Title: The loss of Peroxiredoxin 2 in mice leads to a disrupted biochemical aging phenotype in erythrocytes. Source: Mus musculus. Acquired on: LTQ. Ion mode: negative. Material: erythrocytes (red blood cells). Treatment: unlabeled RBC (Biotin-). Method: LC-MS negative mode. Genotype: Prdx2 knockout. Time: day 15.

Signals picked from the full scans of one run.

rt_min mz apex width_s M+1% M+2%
5.27 223.2 9.1e3 12 - -
5.27 237.3 7.2e3 4 - -
5.27 379.3 6.6e3 5 - -
5.27 438.3 6.6e3 5 - -
5.27 210.2 6.4e3 8 - -
5.27 465.0 6.3e3 5 - -
5.27 142.2 6.0e3 3 - -
5.28 286.3 1.5e4 2 - -
5.28 500.3 1.4e4 2 - -
5.28 206.3 1.2e4 2 - -
5.28 336.4 1.1e4 3 - -
5.28 414.2 1.1e4 4 - -
5.28 208.3 1.1e4 3 - -
5.28 501.2 1.0e4 4 - -
5.28 544.3 8.9e3 2 - -
5.28 434.4 8.6e3 3 - -
5.28 622.6 8.0e3 4 - -
5.28 564.4 7.0e3 3 - -
5.28 498.5 6.8e3 2 - -
5.28 854.5 6.7e3 4 - -
5.28 568.3 4.7e3 4 - -
5.28 543.0 4.4e3 7 - -
5.28 642.8 1.9e3 4 - -
5.29 744.3 1.6e4 2 31 -
5.29 291.3 1.6e4 2 - -
5.29 364.3 1.5e4 3 - -
5.29 553.5 1.5e4 3 - -
5.29 274.4 1.4e4 3 - -
5.29 776.6 1.3e4 2 - -
5.29 495.8 1.3e4 2 50 -
5.29 335.2 1.3e4 3 - -
5.29 793.8 1.3e4 3 - -
5.29 377.3 1.2e4 8 - -
5.29 538.2 1.2e4 2 44 -
5.29 224.1 1.2e4 3 - -
5.29 762.3 8.6e3 3 - -
5.29 611.2 8.2e3 3 - -
5.29 653.2 8.1e3 4 - -
5.29 576.9 7.6e3 2 - -
5.29 741.9 7.6e3 2 - -
5.29 594.0 7.0e3 4 - -
5.29 522.5 6.1e3 6 - -
5.29 550.2 5.3e3 3 - -
5.29 669.4 5.3e3 3 - -
5.29 110.1 4.8e3 4 - -
5.29 484.1 4.7e3 5 - -
5.29 580.6 4.2e3 2 - -
5.29 567.5 3.0e3 7 - -
5.29 422.8 1.6e4 2 - -
5.29 475.4 1.6e4 4 - -
5.29 448.6 1.6e4 2 - -
5.29 273.9 1.5e4 2 - -
5.29 341.5 1.4e4 6 - -
5.29 596.4 1.2e4 2 26 -
5.29 380.0 1.0e4 4 - -
5.29 469.3 9.5e3 2 - -
5.29 855.4 8.8e3 3 - -
5.29 696.5 7.6e3 2 - -
5.29 848.3 6.9e3 2 - -
5.29 472.1 6.4e3 4 - -
5.29 154.1 6.2e3 3 - -
5.29 605.4 5.7e3 2 - -
5.29 626.2 5.6e3 2 - -
5.29 870.2 5.6e3 5 - -
5.29 724.2 5.3e3 2 - -
5.29 695.7 4.7e3 4 - -
5.30 169.2 1.3e4 12 - -
5.30 116.2 7.6e3 5 - -
5.30 370.1 7.2e3 3 - -
5.30 608.4 6.7e3 2 - -
5.30 732.3 3.3e3 2 - -
5.30 510.9 2.9e3 3 - -
5.31 361.1 1.5e4 4 - -
5.31 485.6 1.4e4 2 - -
5.31 471.2 1.1e4 4 - -
5.31 263.2 8.8e3 3 - -
5.31 334.5 7.6e3 6 - -
5.31 393.1 7.3e3 3 - -
5.31 139.2 6.8e3 6 - -
5.31 502.1 4.6e3 4 - -
5.31 676.2 3.7e3 6 - -
5.31 406.4 1.3e4 2 - -
5.31 375.1 1.3e4 6 - -
5.31 788.4 4.7e3 5 - -
5.32 233.2 1.3e4 4 - -
5.32 201.2 1.2e4 12 - -
5.32 407.2 1.1e4 5 - -
5.32 363.7 9.1e3 2 - -
5.32 642.2 6.9e3 4 - -
5.32 664.7 4.7e3 2 - -
5.32 203.2 4.2e3 5 - -
5.32 864.0 4.0e3 2 - -
5.33 489.2 1.2e4 2 - -
5.33 266.2 1.1e4 1 - -
5.33 388.4 9.4e3 4 - -
5.33 519.5 7.8e3 4 - -
5.33 595.3 4.9e3 4 - -
5.33 650.4 4.6e3 2 - -
5.33 669.0 4.3e3 3 - -
5.33 871.4 4.2e3 4 - -
5.33 691.8 3.0e3 2 - -
5.33 449.5 1.0e4 2 - -
5.33 111.0 8.3e3 4 - -
5.33 433.4 7.4e3 1 - -
5.33 690.4 5.5e3 3 - -
5.33 551.1 5.1e3 5 - -
5.33 581.5 3.9e3 2 - -
5.34 247.1 1.6e4 3 - -
5.34 573.4 1.5e4 2 - -
5.34 378.3 1.3e4 3 - -
5.34 877.8 1.3e4 2 - -
5.34 537.4 9.4e3 1 - -
5.34 662.6 9.3e3 4 - -
5.34 356.4 9.3e3 4 - -
5.34 443.5 9.2e3 5 - -
5.34 181.2 8.9e3 3 - -
5.34 435.2 7.8e3 4 - -
5.34 493.5 6.1e3 3 - -
5.34 358.4 5.9e3 3 - -
5.34 549.2 5.8e3 6 - -
5.34 637.6 5.5e3 3 - -
5.34 503.3 5.3e3 3 - -
5.34 700.9 4.2e3 4 - -
5.34 705.2 2.6e3 3 - -
5.35 600.2 1.5e4 3 56 -
5.35 836.3 1.3e4 2 - -
5.35 480.4 1.3e4 2 - -
5.35 483.4 1.2e4 2 - -
5.35 492.6 1.0e4 3 - -
5.35 396.2 1.0e4 3 - -
5.35 494.3 1.0e4 2 - -
5.35 454.3 9.1e3 2 - -
5.35 861.8 8.7e3 2 - -
5.35 196.2 8.0e3 2 - -
5.35 585.4 6.2e3 6 - -
5.35 579.6 4.8e3 3 - -
5.35 534.5 4.5e3 3 - -
5.35 126.1 4.3e3 4 - -
5.35 629.4 4.3e3 3 - -
5.35 563.5 3.8e3 4 - -
5.35 652.6 3.2e3 3 - -
5.35 614.3 3.1e3 4 - -
5.35 375.5 1.4e4 3 - -
5.35 860.4 1.1e4 2 - -
5.35 245.2 9.9e3 3 - -
5.35 310.4 9.5e3 5 - -
5.35 132.2 9.4e3 14 - -
5.35 721.0 7.8e3 2 - -
5.35 368.5 7.7e3 5 - -
5.35 644.5 7.3e3 6 - -
5.35 264.4 6.7e3 9 - -
5.35 796.2 6.5e3 2 - -
5.35 140.2 6.3e3 3 - -
5.35 904.5 5.2e3 3 - -
5.35 502.5 5.1e3 3 - -
5.35 540.3 5.0e3 5 - -
5.36 497.4 1.2e4 3 - -
5.36 219.2 1.2e4 2 - -
5.36 244.2 1.2e4 3 - -
5.36 505.1 9.4e3 4 - -
5.36 144.2 8.8e3 11 - -
5.36 498.3 7.9e3 6 - -
5.36 487.5 7.2e3 6 - -
5.36 379.7 6.6e3 4 - -
5.36 707.6 6.1e3 7 - -
5.36 525.4 3.8e3 2 - -
5.36 665.6 3.7e3 3 - -
5.36 217.2 1.6e4 1 - -
5.36 248.4 1.4e4 4 - -
5.36 397.2 1.4e4 3 - -
5.36 794.1 1.4e4 3 - -
5.36 496.4 1.2e4 2 - -
5.36 516.3 9.2e3 3 - -
5.36 479.2 9.1e3 4 - -
5.36 322.5 8.6e3 4 - -
5.36 247.7 7.9e3 2 - -
5.36 855.8 7.2e3 3 - -
5.36 390.4 6.7e3 7 - -
5.36 231.2 5.9e3 3 - -
5.36 520.6 5.3e3 1 - -
5.36 268.3 5.0e3 3 - -
5.36 682.3 4.9e3 2 63 -
5.36 677.5 3.0e3 4 - -
5.37 420.5 8.8e3 10 - -
5.37 554.6 7.0e3 3 - -
5.37 678.6 6.3e3 3 - -
5.37 667.4 6.2e3 1 - -
5.37 774.3 5.2e3 2 - -
5.38 656.3 1.4e4 4 - -
5.38 622.6 1.0e4 4 - -
5.38 136.1 9.3e3 7 - -
5.38 288.8 7.3e3 1 - -
5.38 655.3 6.1e3 4 - -
5.38 732.7 3.3e3 3 - -
5.38 433.6 3.0e3 2 - -
5.38 724.2 2.8e3 4 - -
5.38 323.3 1.2e4 6 - -
5.38 657.8 1.2e4 2 - -
5.38 418.5 1.1e4 7 - -
5.38 488.5 8.5e3 5 - -
5.38 464.4 8.2e3 3 - -
5.38 336.4 7.4e3 5 - -
5.38 835.5 6.9e3 3 - -
5.38 870.4 6.5e3 4 - -
5.38 512.4 5.9e3 6 - -
5.38 709.3 4.5e3 4 - -
5.38 878.5 4.4e3 2 - -
5.39 354.7 1.6e4 4 - -
5.39 425.3 1.5e4 5 - -
5.39 528.3 1.1e4 2 - -
5.39 502.3 7.1e3 4 - -
5.39 566.4 6.3e3 4 - -
5.39 515.5 6.2e3 4 - -
5.39 688.9 6.0e3 3 - -
5.39 643.3 3.7e3 3 - -
5.39 615.3 3.4e3 2 - -
5.39 844.9 3.3e3 3 - -
5.39 630.3 3.2e3 7 - -
5.39 520.4 1.2e4 5 - -
5.39 588.4 7.4e3 4 - -
5.39 521.3 7.2e3 4 - -
5.39 764.0 6.2e3 3 - -
5.39 193.2 5.6e3 7 - -
5.39 485.1 5.3e3 7 - -
5.39 610.5 4.0e3 3 - -
5.39 683.1 3.9e3 2 - -
5.40 367.9 1.4e4 3 - -
5.40 389.1 1.4e4 6 - -
5.40 392.5 1.2e4 4 - -
5.40 272.4 1.1e4 6 - -
5.40 430.3 1.1e4 4 - -
5.40 415.4 9.0e3 4 - -
5.40 637.2 8.4e3 3 - -
5.40 296.4 8.2e3 1 - -
5.40 495.4 8.1e3 4 - -
5.40 431.4 7.8e3 4 - -
5.40 656.9 7.6e3 1 - -
5.40 308.3 6.9e3 3 - -
5.40 444.2 5.8e3 3 - -
5.40 651.6 5.1e3 7 - -
5.40 849.3 4.4e3 3 - -
5.40 731.2 3.7e3 4 - -
5.40 192.3 3.2e3 1 - -
5.40 511.5 3.1e3 1 - -
5.41 368.9 1.4e4 5 - -
5.41 356.0 1.1e4 3 - -
5.41 592.5 9.4e3 9 - -
5.41 654.4 8.2e3 5 - -
5.41 393.5 8.1e3 1 - -
5.41 207.2 8.1e3 11 - -
5.41 499.8 7.6e3 4 - -
5.41 869.4 6.1e3 3 - -
5.41 160.2 5.3e3 11 - -
5.41 778.3 5.2e3 2 - -
5.41 772.4 3.4e3 3 - -
5.41 527.4 1.3e4 3 - -
5.41 719.7 9.7e3 3 - -
5.41 458.2 8.4e3 3 - -
5.41 452.5 6.6e3 4 - -
5.41 669.3 6.3e3 3 - -
5.41 494.4 5.7e3 3 - -
5.41 538.7 3.4e3 3 - -
5.42 451.4 1.3e4 2 - -
5.42 350.3 1.1e4 2 - -
5.42 420.1 1.1e4 5 - -
5.42 499.2 1.0e4 3 - -
5.42 492.3 9.8e3 5 - -
5.42 428.2 8.6e3 6 - -
5.42 621.8 8.4e3 4 - -
5.42 432.3 8.1e3 5 - -
5.42 660.8 7.6e3 4 - -
5.42 860.6 7.2e3 4 - -
5.42 723.8 6.7e3 2 - -
5.42 493.5 6.5e3 5 - -
5.42 642.3 4.2e3 3 - -
5.42 765.5 3.5e3 5 - -
5.42 661.8 1.5e4 2 64 -
5.42 570.4 1.4e4 3 - -
5.42 387.1 1.2e4 5 - -
5.42 857.9 1.1e4 4 - -
5.42 852.6 9.9e3 4 - -
5.42 796.5 7.5e3 3 - -
5.42 707.6 5.1e3 3 - -
5.42 362.5 4.7e3 7 - -
5.43 396.3 1.4e4 3 - -
5.43 557.5 1.1e4 3 - -
5.43 671.4 9.2e3 3 68 -
5.43 231.2 9.2e3 6 - -
5.43 235.3 7.0e3 5 - -
5.43 174.3 6.9e3 12 - -
5.43 500.9 6.1e3 4 - -
5.43 639.8 5.5e3 7 - -
5.43 680.2 5.4e3 6 - -
5.43 611.1 4.9e3 4 - -
5.43 682.6 4.5e3 4 - -
5.43 236.4 4.5e3 6 - -
5.43 735.5 3.3e3 2 - -
5.44 670.5 1.0e4 3 - -
5.44 442.3 1.0e4 4 - -
5.44 837.6 8.4e3 6 - -
5.44 398.2 8.1e3 1 - -
5.44 380.3 7.9e3 1 - -
5.44 505.4 6.4e3 7 - -
5.44 666.5 6.2e3 7 - -
5.44 358.2 5.6e3 4 - -
5.44 197.3 1.1e4 3 - -
5.44 412.6 9.0e3 7 - -
5.44 216.2 5.2e3 3 - -
5.44 234.3 4.9e3 3 - -
5.44 856.6 4.5e3 5 - -
5.45 650.7 1.3e4 2 - -
5.45 632.4 1.1e4 6 - -
5.45 379.3 1.0e4 2 - -
5.45 533.2 9.2e3 2 - -
5.45 596.4 9.0e3 3 - -
5.45 506.0 8.5e3 3 - -
5.45 389.4 8.2e3 7 - -
5.45 478.3 8.2e3 4 - -
5.45 415.1 8.1e3 4 - -
5.45 194.2 7.1e3 6 - -
5.45 192.1 6.7e3 3 - -
5.45 594.2 5.1e3 3 - -
5.45 845.3 3.7e3 4 - -
5.46 413.8 1.3e4 3 - -
5.46 607.7 1.1e4 8 - -
5.46 571.9 9.8e3 3 - -
5.46 391.4 9.7e3 6 - -
5.46 392.8 8.5e3 1 - -
5.46 637.6 8.4e3 5 - -
5.46 188.3 7.5e3 10 - -
5.46 721.6 4.8e3 3 - -
5.46 665.6 1.1e4 10 - -
5.46 396.7 1.0e4 1 - -
5.46 535.3 7.4e3 3 - -
5.46 846.4 6.9e3 11 - -
5.46 577.5 6.0e3 3 - -
5.46 644.4 5.4e3 3 - -
5.46 537.6 4.6e3 3 - -
5.46 238.3 3.8e3 5 - -
5.47 388.5 1.2e4 3 - -
5.47 419.4 1.1e4 5 - -
5.47 130.2 6.6e3 6 - -
5.47 434.3 5.3e3 7 - -
5.47 543.2 3.9e3 3 - -
5.47 262.4 3.1e3 4 - -
5.47 572.4 1.5e4 5 - -
5.47 374.3 1.2e4 7 - -
5.47 375.2 1.2e4 7 - -
5.47 408.4 9.5e3 4 - -
5.47 573.4 9.1e3 2 58 -
5.47 485.4 9.1e3 2 - -
5.47 368.2 8.4e3 2 - -
5.47 550.2 8.1e3 2 - -
5.47 436.1 7.7e3 5 - -
5.47 416.4 7.6e3 5 - -
5.47 597.5 7.6e3 4 - -
5.47 658.6 7.1e3 2 - -
5.47 585.3 5.4e3 5 - -
5.47 733.7 4.6e3 2 - -
5.48 601.0 1.4e4 2 - -
5.48 443.4 1.4e4 4 - -
5.48 701.1 1.4e4 2 - -
5.48 424.5 1.2e4 2 - -
5.48 580.4 9.6e3 3 - -
5.48 692.4 9.3e3 6 - -
5.48 558.2 8.3e3 6 - -
5.48 218.1 7.8e3 9 - -
5.48 668.3 7.5e3 3 - -
5.48 426.2 7.5e3 2 - -
5.48 676.4 7.4e3 3 - -
5.48 803.9 6.7e3 4 - -
5.48 703.4 6.7e3 2 - -
5.48 618.2 6.7e3 5 - -
5.48 576.6 5.5e3 2 - -
5.48 904.7 5.2e3 3 - -
5.48 415.4 4.6e3 2 - -
5.49 804.4 1.6e4 3 45 -
5.49 382.3 1.5e4 3 - -
5.49 342.5 1.5e4 4 - -
5.49 762.6 1.5e4 4 48 -
5.49 210.2 1.5e4 4 - -
5.49 870.2 1.2e4 3 - -
5.49 537.1 1.1e4 4 - -
5.49 354.6 1.0e4 3 - -
5.49 645.6 9.8e3 9 - -
5.49 465.3 8.9e3 3 - -
5.49 662.5 8.2e3 4 - -
5.49 435.3 8.2e3 7 - -
5.49 275.1 7.7e3 5 - -
5.49 637.3 6.5e3 5 - -
5.49 686.2 5.2e3 3 - -
5.49 639.0 4.8e3 2 - -
5.49 947.7 4.2e3 2 - -
5.49 630.4 4.1e3 4 - -
5.49 182.2 1.1e4 11 - -
5.49 180.1 9.7e3 8 - -
5.49 373.9 9.3e3 4 - -
5.49 168.2 8.9e3 9 - -
5.49 422.4 8.0e3 11 - -
5.49 126.2 7.1e3 3 - -
